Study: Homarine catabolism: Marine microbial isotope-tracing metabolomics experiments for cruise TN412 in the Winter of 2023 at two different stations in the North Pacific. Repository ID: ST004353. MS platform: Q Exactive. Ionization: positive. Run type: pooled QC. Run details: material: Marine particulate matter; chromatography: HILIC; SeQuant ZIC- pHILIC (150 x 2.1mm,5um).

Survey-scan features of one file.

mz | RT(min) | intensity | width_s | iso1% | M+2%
358.880 | 12.01 | 3.8e4 | 40 | - | -
261.056 | 12.01 | 3.6e4 | 8 | - | -
240.142 | 12.01 | 3.6e4 | 33 | - | -
204.942 | 12.02 | 4.2e4 | 43 | - | -
62.982 | 12.05 | 2.2e5 | 22 | - | -
226.936 | 12.05 | 1.9e5 | 45 | - | -
339.345 | 12.05 | 1.4e5 | 141 | - | -
95.050 | 12.05 | 1.0e5 | 26 | - | -
168.946 | 12.05 | 8.4e4 | 55 | - | -
302.925 | 12.05 | 5.1e4 | 32 | - | -
177.025 | 12.05 | 3.0e4 | 9 | - | -
202.922 | 12.07 | 1.5e5 | 51 | - | -
116.002 | 12.07 | 9.5e4 | 56 | - | -
284.927 | 12.07 | 9.2e4 | 45 | 32 | -
245.935 | 12.07 | 3.9e4 | 27 | - | -
341.103 | 12.07 | 3.7e4 | 36 | - | -
134.081 | 12.07 | 3.4e4 | 10 | - | -
161.999 | 12.07 | 3.1e4 | 41 | - | -
73.532 | 12.07 | 3.1e4 | 18 | - | -
234.918 | 12.08 | 7.4e4 | 39 | - | -
268.893 | 12.08 | 6.0e4 | 41 | - | -
310.906 | 12.08 | 3.1e4 | 39 | - | -
60.058 | 12.10 | 5.5e4 | 14 | - | -
328.904 | 12.12 | 3.0e4 | 30 | - | -
260.912 | 12.13 | 7.6e4 | 47 | - | -
245.099 | 12.15 | 1.0e5 | 12 | - | -
236.953 | 12.15 | 5.7e4 | 46 | - | -
149.023 | 12.18 | 2.9e5 | 127 | 10 | -
312.040 | 12.18 | 5.9e4 | 151 | - | -
120.972 | 12.20 | 2.8e5 | 27 | - | -
360.150 | 12.20 | 2.2e5 | 11 | 15 | -
244.934 | 12.20 | 1.3e5 | 50 | - | -
266.123 | 12.20 | 9.5e4 | 12 | - | -
94.546 | 12.20 | 6.1e4 | 12 | - | -
303.959 | 12.20 | 3.6e4 | 31 | - | -
184.083 | 12.20 | 3.6e4 | 9 | - | -
198.008 | 12.20 | 3.4e4 | 52 | - | -
387.087 | 12.20 | 3.1e4 | 10 | - | -
238.988 | 12.20 | 3.0e4 | 57 | - | -
269.035 | 12.21 | 9.4e4 | 132 | - | -
